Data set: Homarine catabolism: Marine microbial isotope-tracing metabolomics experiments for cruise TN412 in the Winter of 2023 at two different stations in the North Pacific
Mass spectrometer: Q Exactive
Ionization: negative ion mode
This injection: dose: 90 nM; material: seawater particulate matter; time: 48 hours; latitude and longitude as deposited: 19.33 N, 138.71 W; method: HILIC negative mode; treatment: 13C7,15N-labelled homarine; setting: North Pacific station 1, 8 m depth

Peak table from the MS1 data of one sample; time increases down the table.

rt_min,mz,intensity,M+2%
2.54,209.045,9.1e4,-
2.55,265.130,4.9e4,-
2.55,453.850,3.7e4,-
2.55,272.922,3.1e4,-
2.57,61.036,9.0e4,-
2.57,111.019,3.3e4,-
2.57,78.918,2.9e4,-
2.60,117.018,4.3e4,-
2.61,61.004,7.9e4,-
2.61,417.976,3.7e4,-
2.63,109.040,6.3e4,-
2.63,665.780,5.9e4,-
2.65,63.999,9.7e4,-
2.69,162.902,8.7e4,-
2.69,164.899,6.0e4,-
2.72,61.036,7.3e4,-
2.74,61.027,7.5e4,-
2.74,579.811,6.3e4,-
2.74,151.039,5.3e4,-
2.74,157.011,4.0e4,-
2.75,453.851,3.9e4,-
2.75,417.976,3.7e4,-
2.75,652.789,3.4e4,-
2.77,61.004,6.0e4,-
2.77,157.086,4.2e4,-
2.78,101.023,4.6e4,-
2.80,401.370,4.0e4,-
2.81,115.039,4.9e4,-
2.81,154.998,4.4e4,-
2.83,184.007,6.3e4,-
2.83,226.992,3.5e4,-
2.88,88.039,5.0e4,-
2.88,111.019,3.5e4,-
2.88,484.851,2.9e4,-
2.89,221.155,4.1e4,-
2.89,171.102,3.8e4,-
2.91,117.018,3.6e4,-
2.92,311.169,5.4e4,-
2.92,94.992,3.1e4,-
2.94,337.331,4.0e4,-
2.95,114.935,9.5e4,-
2.95,140.977,4.7e4,-
2.95,685.775,3.2e4,-
2.97,141.000,1.1e5,-
2.97,61.027,6.3e4,-
2.97,283.629,3.8e4,-
2.98,112.985,3.7e4,-
3.00,665.780,5.7e4,-
3.00,96.959,3.9e4,-
3.00,109.010,3.8e4,-
3.01,339.904,1.1e5,-
3.01,589.911,2.3e4,-
3.04,152.986,3.4e4,-
3.06,212.132,5.7e4,-
3.06,93.017,2.9e4,-
3.07,96.987,4.5e4,-
3.09,101.023,4.6e4,-
3.09,145.970,4.0e4,-
3.11,83.024,1.7e5,-
3.11,109.040,1.1e5,-
3.11,117.055,4.4e4,-
3.11,111.019,3.2e4,-
3.11,78.918,2.3e4,-
3.12,212.877,5.1e4,-
3.12,124.001,3.0e4,-
3.12,165.019,2.1e4,-
3.15,89.023,5.3e4,-
3.15,99.044,2.7e4,-
3.17,300.980,1.7e5,-
3.17,238.128,4.3e4,-
3.20,125.035,7.2e4,-
3.20,96.959,5.0e4,-
3.20,95.975,4.4e4,-
3.21,214.081,1.7e5,-
3.21,124.990,5.3e4,-
3.26,61.017,1.2e5,-
3.27,559.815,4.2e4,-
3.27,109.040,3.7e4,-
3.29,233.103,4.9e4,-
3.30,61.027,7.6e4,-
3.34,325.185,3.8e4,-
3.35,222.970,3.6e4,-
3.37,157.012,3.7e4,-
3.40,124.035,2.5e4,-
3.41,127.003,6.4e4,-
3.41,94.992,3.2e4,-
3.43,61.005,7.1e4,-
3.43,250.037,4.7e4,-
3.43,182.012,2.7e4,-
3.46,325.185,3.9e4,-
3.47,221.154,4.2e4,-
3.47,145.970,4.1e4,-
3.47,368.384,3.0e4,-
3.49,226.979,3.1e4,-
3.49,239.113,2.9e4,-
3.50,86.024,4.6e4,-
3.50,123.991,2.5e4,-
3.52,101.023,3.9e4,-
3.52,417.976,3.0e4,-
3.53,96.987,3.6e4,-
3.56,146.965,1.6e5,-
3.56,61.027,6.7e4,-
3.56,311.169,4.3e4,-
3.56,157.086,2.9e4,-
3.58,314.900,3.7e4,-
3.61,61.017,1.4e5,-
3.61,96.959,3.6e4,-
3.63,401.872,3.6e4,-
3.64,184.007,5.1e4,-
3.64,652.790,2.7e4,-
3.66,483.948,3.9e4,-
3.69,560.876,4.3e4,-
3.69,238.128,3.3e4,-
3.72,227.202,3.4e4,-
3.72,99.044,3.3e4,-
3.73,559.815,5.8e4,-
3.76,61.010,4.0e4,-
3.78,61.005,5.8e4,-
3.78,265.130,5.1e4,-
3.81,196.910,1.4e5,-
3.81,357.062,3.6e4,-
3.84,140.977,3.9e4,-
3.84,87.008,3.2e4,-
3.86,126.904,5.4e4,-
3.87,145.970,3.5e4,-
3.89,214.081,1.6e5,-
3.89,133.991,3.8e4,-
3.89,133.032,3.8e4,-
3.90,61.017,9.1e4,-
3.92,61.027,6.9e4,-
3.93,99.008,4.2e4,-
3.93,222.970,2.8e4,-
3.95,116.933,4.6e4,-
3.95,71.013,3.7e4,-
3.98,401.871,3.2e4,-
3.99,61.027,7.8e4,-
3.99,227.202,4.1e4,-
3.99,107.035,2.9e4,-
3.99,135.035,2.1e4,-
4.01,148.025,5.7e4,-
4.05,560.876,3.1e4,-
4.07,91.021,1.6e5,-
4.07,129.055,6.2e4,-
4.07,157.012,4.3e4,-
4.09,233.067,3.2e4,-
4.10,111.019,5.0e4,-
4.10,101.023,4.5e4,-
4.10,117.018,3.3e4,-
4.12,71.013,5.7e4,-
4.15,83.024,1.6e5,-
4.15,109.040,8.4e4,-
4.15,107.035,5.9e4,-
4.15,86.024,4.7e4,-
4.15,80.916,3.1e4,-
4.16,227.202,4.9e4,-
4.16,184.007,4.5e4,-
4.16,96.987,4.0e4,-
4.18,136.990,6.1e4,-
4.18,61.027,5.2e4,-
4.18,91.029,5.1e4,-
4.18,173.045,4.4e4,-
4.18,99.044,2.9e4,-
4.19,145.970,3.6e4,-
4.21,151.039,3.6e4,-
4.21,249.046,3.1e4,-
4.22,221.154,5.3e4,-
4.24,137.035,1.8e5,-
4.24,61.017,1.5e5,-
4.24,61.037,4.3e4,-
4.27,93.045,1.1e5,-
4.27,61.006,8.4e4,-
4.30,116.933,4.2e4,-
4.31,377.983,7.0e4,-
4.33,146.965,1.7e5,-
4.35,61.027,7.1e4,-
4.38,135.944,2.1e5,-
4.38,140.977,3.8e4,-
4.38,483.948,3.2e4,-
4.39,214.080,2.0e5,-
4.39,249.098,2.7e4,-
4.44,61.036,1.0e5,-
4.44,157.011,4.2e4,-
4.45,95.975,4.7e4,-
4.45,559.815,4.0e4,-
4.45,94.992,3.9e4,-
4.45,186.113,3.7e4,-
4.45,96.987,2.5e4,-
4.47,112.984,4.1e4,-
4.48,80.916,3.5e4,-
4.50,560.876,4.0e4,-
4.52,61.027,6.9e4,-
4.52,109.040,5.5e4,-
4.53,212.877,4.9e4,-
4.58,160.972,6.0e4,-
4.58,192.052,3.5e4,-
4.61,111.019,4.9e4,-
4.61,227.202,4.7e4,-
4.62,61.998,1.2e5,-
4.62,129.055,5.2e4,-
4.64,151.039,3.8e4,-
4.65,86.024,3.7e4,-
4.65,122.024,3.7e4,-
4.65,239.113,2.9e4,-
4.65,401.871,2.7e4,-
4.67,110.975,1.9e5,-
4.67,283.629,4.2e4,-
4.70,61.027,7.6e4,-
4.72,140.977,3.0e4,-
4.73,560.876,3.7e4,-
4.73,226.961,3.3e4,-
4.73,227.202,3.1e4,-
4.75,184.007,4.2e4,-
4.76,167.931,4.0e4,-
4.78,84.950,1.4e5,-
4.78,116.933,4.6e4,-
4.79,238.128,4.7e4,-
4.86,401.871,5.2e4,-
4.86,250.037,3.3e4,-
4.87,473.283,7.1e4,-
4.87,145.970,3.2e4,-
4.89,221.154,3.8e4,-
4.90,116.933,3.6e4,-
4.90,96.959,3.5e4,-
4.90,135.035,2.6e4,-
4.92,61.115,1.8e5,-
4.96,96.987,2.9e4,-
4.98,155.001,1.2e5,-
4.98,206.163,3.6e4,-
5.02,83.024,1.6e5,-
5.02,61.004,6.3e4,-
5.08,61.017,1.3e5,-
5.08,483.947,3.7e4,-
5.08,94.992,3.1e4,-
5.10,144.975,1.3e5,-
5.10,111.019,3.7e4,-
5.12,103.039,1.4e5,-
5.12,101.023,3.5e4,-
5.13,206.163,3.8e4,-
5.16,133.032,3.5e4,-
5.18,283.629,4.4e4,-
5.19,87.008,8.3e4,-
5.19,129.055,4.4e4,-
5.22,170.996,8.4e4,-
5.22,135.043,5.4e4,-
5.24,61.002,2.0e5,-
5.25,214.081,1.6e5,-
5.30,207.066,9.9e4,-
5.30,112.985,3.6e4,-
5.31,61.002,2.0e5,-
5.31,250.037,3.2e4,-
5.38,115.039,1.2e5,-
5.38,94.029,4.6e4,-
5.38,239.113,2.9e4,-
5.39,141.000,1.5e5,-
5.39,74.990,7.5e4,-
5.41,107.035,3.2e4,-
5.42,364.880,3.7e4,-
5.44,96.959,3.9e4,-
5.47,824.726,6.9e4,-
5.51,61.027,9.6e4,-
5.54,473.283,6.1e4,-
5.54,140.977,3.1e4,-
5.56,718.762,6.2e4,-
5.56,103.998,6.1e4,-
5.56,172.957,4.4e4,-
5.56,94.029,2.7e4,-
5.57,94.992,2.9e4,-
5.59,235.121,1.1e5,-
5.59,417.976,5.6e4,-
5.59,483.948,3.2e4,-
5.59,93.017,3.0e4,-
5.64,178.026,3.4e4,-
5.65,184.007,4.5e4,-
5.67,86.024,4.4e4,-
5.67,124.029,3.0e4,-
5.67,117.018,2.7e4,-
5.68,111.019,4.4e4,-
5.70,151.039,3.0e4,-
5.73,145.970,4.0e4,-
5.74,214.081,2.0e5,-
5.74,61.027,7.5e4,-
5.74,129.055,3.0e4,-
5.76,311.169,5.5e4,-
5.76,80.916,3.8e4,-
5.79,212.017,6.7e4,-
5.79,112.985,3.5e4,-
5.80,221.155,5.4e4,-
5.82,272.019,6.8e4,-
5.82,250.037,5.0e4,-
5.83,140.977,3.8e4,-
5.85,188.905,5.5e4,-
5.85,145.970,4.6e4,-
5.90,211.882,4.8e4,-
5.93,214.080,1.9e5,-
5.94,212.132,7.0e4,-
5.94,283.630,4.9e4,-
5.94,227.202,4.4e4,-
5.96,379.882,9.2e4,-
5.96,273.917,8.4e4,-
5.96,61.027,7.5e4,-
5.96,419.874,6.0e4,-
5.97,61.998,1.0e5,-
5.97,124.031,2.9e4,-
5.99,86.024,4.2e4,-
6.00,207.945,8.8e4,-
6.02,464.859,4.1e4,-
6.03,292.923,8.6e4,-
6.05,214.080,2.1e5,-
6.05,62.984,1.3e5,-
6.05,398.887,6.5e4,-
6.05,252.930,6.2e4,-
6.06,358.895,6.2e4,-
6.06,129.018,5.4e4,-
6.06,212.877,5.2e4,-
6.08,313.910,9.5e4,-
6.08,148.025,5.0e4,-
6.09,311.169,4.7e4,-
6.09,226.951,3.2e4,-
6.11,61.036,1.0e5,-
6.12,138.019,5.9e4,-
6.14,115.075,1.7e5,-
6.14,249.970,1.4e5,-
6.14,140.977,4.1e4,-
6.20,61.027,8.0e4,-
6.20,238.128,4.7e4,-
6.20,283.629,4.4e4,-
6.20,116.933,2.7e4,-
6.23,91.039,1.1e5,-
6.23,435.975,5.4e4,-
6.26,96.959,4.9e4,-
6.26,250.036,3.1e4,-
6.28,151.039,4.1e4,-
6.28,86.024,3.8e4,-
6.28,206.163,2.8e4,-
6.28,78.966,2.6e4,-
6.29,61.027,8.1e4,-
6.29,140.977,3.3e4,-
6.31,221.154,4.3e4,-
6.32,87.008,2.6e4,-
6.34,117.018,4.0e4,-
6.35,224.046,8.0e4,-
6.35,172.007,7.5e4,-
6.35,207.066,6.3e4,-
6.35,211.277,6.0e4,-
6.35,133.032,3.6e4,-
6.35,239.113,2.4e4,-
6.37,135.970,6.9e4,-
6.37,238.128,6.2e4,-
6.37,99.067,6.2e4,-
6.37,136.040,2.7e4,-
6.38,141.000,1.2e5,-
6.38,272.019,4.5e4,-
6.38,184.967,3.6e4,-
6.40,395.982,7.3e4,-
6.40,212.877,4.5e4,-
6.40,223.043,4.2e4,-
6.41,143.057,8.9e4,-
6.41,330.011,8.0e4,-
6.41,79.956,3.3e4,-
6.41,115.003,2.8e4,-
6.43,91.029,5.6e4,-
6.44,61.003,1.1e5,-
6.44,290.018,9.9e4,-
6.44,239.140,7.0e4,-
6.44,325.185,4.3e4,-
6.46,162.071,2.6e4,-
6.47,96.987,3.0e4,-
6.49,94.992,3.9e4,-
6.49,123.987,2.4e4,-
6.49,112.984,2.3e4,-
6.50,61.017,1.2e5,-
6.50,109.040,5.7e4,-
6.50,111.019,5.2e4,-
6.56,311.169,3.5e4,-
6.58,141.000,1.1e5,-
6.58,283.629,4.2e4,-
6.58,124.034,2.7e4,-
6.59,61.027,6.7e4,-
6.59,145.970,3.3e4,-
6.61,417.976,4.2e4,-
6.61,96.959,4.1e4,-
6.64,135.944,1.8e5,-
6.66,612.796,6.6e4,-
6.67,95.975,4.5e4,-
6.69,61.027,7.2e4,-
6.70,141.000,1.1e5,-
6.70,145.983,3.9e4,-
6.73,283.629,4.0e4,-
6.75,85.028,1.5e5,-
6.75,109.040,4.6e4,-
6.78,61.027,7.9e4,-
6.80,61.004,6.8e4,-
6.80,87.008,3.3e4,-
6.81,129.055,3.3e4,-
6.81,112.984,2.9e4,-
6.84,184.007,3.6e4,-
6.86,212.018,6.0e4,-
6.87,367.882,8.8e4,-
6.89,141.000,1.3e5,-
6.92,164.071,6.5e4,-
